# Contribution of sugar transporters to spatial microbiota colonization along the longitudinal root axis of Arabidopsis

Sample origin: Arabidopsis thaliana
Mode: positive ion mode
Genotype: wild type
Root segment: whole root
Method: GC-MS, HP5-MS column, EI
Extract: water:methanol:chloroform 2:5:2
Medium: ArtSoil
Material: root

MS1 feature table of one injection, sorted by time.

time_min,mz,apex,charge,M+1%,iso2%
18.12,248.984,3.4e3,1,28,47
18.12,359.054,2.9e3,-,-,-
18.12,225.041,2.8e3,-,-,-
18.12,415.028,2.3e4,1,40,29
18.12,191.087,2.2e4,1,17,10
18.12,331.150,2.0e4,1,34,19
18.12,259.112,8.2e3,1,23,12
18.12,131.032,6.3e3,1,18,-
18.12,319.150,6.2e3,1,36,16
18.12,421.198,6.1e3,1,38,24
18.12,307.150,5.2e3,1,34,17
18.12,262.123,4.8e3,-,-,-
18.12,299.063,4.4e3,1,31,-
18.12,399.998,3.5e3,-,-,-
18.12,145.083,3.4e3,-,-,-
18.12,97.026,2.9e3,-,-,-
18.12,487.066,2.8e3,-,-,-
18.12,532.981,2.8e3,-,-,-
18.13,217.102,2.2e4,1,22,13
18.13,205.098,7.0e3,-,-,-
18.13,305.135,5.5e3,1,33,-
18.13,169.065,3.4e3,-,-,-
18.13,189.072,3.1e3,-,-,-
18.13,103.054,5.0e3,-,-,-
18.13,129.065,2.9e3,-,-,-
18.13,204.095,1.3e4,-,-,-
18.13,91.052,5.7e3,1,9,-
18.25,117.035,6.3e3,1,11,-
18.25,129.035,3.1e3,-,-,-
18.25,369.312,2.9e3,1,35,-
18.29,217.100,1.3e4,1,23,9
18.29,191.088,6.4e3,1,22,12
18.29,331.150,5.6e3,-,-,-
18.29,319.151,3.5e3,-,-,-
18.29,307.149,3.3e3,1,33,15
18.29,262.123,3.1e3,-,-,-
18.29,259.113,3.0e3,-,-,-
18.29,205.100,2.9e3,-,-,-
18.34,217.100,1.1e4,1,24,10
18.34,319.149,3.8e3,-,-,-
18.34,331.150,4.4e3,-,-,-
18.34,103.054,3.6e3,-,-,-
18.35,307.150,2.9e3,-,-,-
18.35,259.112,2.7e3,1,30,16
18.37,204.096,1.9e4,1,24,9
18.37,361.161,9.5e3,1,38,17
18.37,182.072,6.8e3,-,-,-
18.37,169.064,6.3e3,1,16,-
18.37,183.079,4.6e3,-,-,-
18.40,197.060,4.2e3,1,22,-
18.41,331.151,4.6e3,-,-,-
18.41,270.106,2.7e3,-,-,-
18.43,389.122,9.5e3,-,-,-
18.43,749.268,3.3e3,1,68,45
18.43,432.191,3.3e3,-,-,-
18.43,305.135,3.0e3,1,34,-
18.43,133.044,2.9e3,-,-,-
18.43,387.134,2.3e4,1,33,-
18.43,191.088,6.9e3,1,20,-
18.43,433.197,3.8e3,1,39,26
18.43,343.149,3.3e3,-,-,-
18.43,390.119,3.2e3,-,-,-
18.44,133.012,2.8e3,-,-,-
18.46,217.100,1.5e4,1,23,11
18.46,105.031,6.8e3,-,-,-
18.52,221.081,1.3e4,1,25,12
18.52,295.098,6.6e3,-,-,-
18.52,369.115,5.0e3,1,37,22
18.52,355.065,3.0e3,-,-,-
18.53,361.162,3.3e3,1,30,-
18.53,204.096,8.1e3,-,-,-
18.61,69.068,4.3e3,-,-,-
18.62,136.110,3.3e3,-,-,-
18.62,67.052,3.0e3,-,-,-
18.62,83.082,2.8e3,-,-,-
18.62,122.094,3.7e3,-,-,-
18.65,217.096,5.7e3,-,-,-
18.65,520.217,3.7e3,1,48,22
18.65,360.142,3.7e3,-,-,-
18.66,430.169,6.2e3,1,39,25
18.68,78.029,4.0e3,-,-,-
18.77,165.124,4.2e3,1,13,-
18.82,78.033,4.3e3,-,-,-
18.84,204.096,1.4e4,-,-,-
18.84,361.162,1.1e4,1,34,16
18.84,205.098,3.8e3,-,-,-
18.85,166.065,1.2e4,1,16,-
18.85,217.098,9.8e3,1,25,13
18.89,204.096,2.5e4,1,21,9
18.92,89.040,2.9e3,-,-,-
18.92,157.066,5.6e3,1,17,12
18.92,117.070,5.4e3,1,12,-
18.92,97.099,4.9e3,-,-,-
18.92,319.154,4.7e3,1,33,-
18.92,69.069,4.1e3,-,-,-
18.92,401.376,3.6e3,1,37,11
18.92,93.036,3.2e3,-,-,-
18.92,183.082,3.0e3,-,-,-
18.93,273.129,9.4e3,1,29,9
18.93,363.176,7.9e3,1,34,15
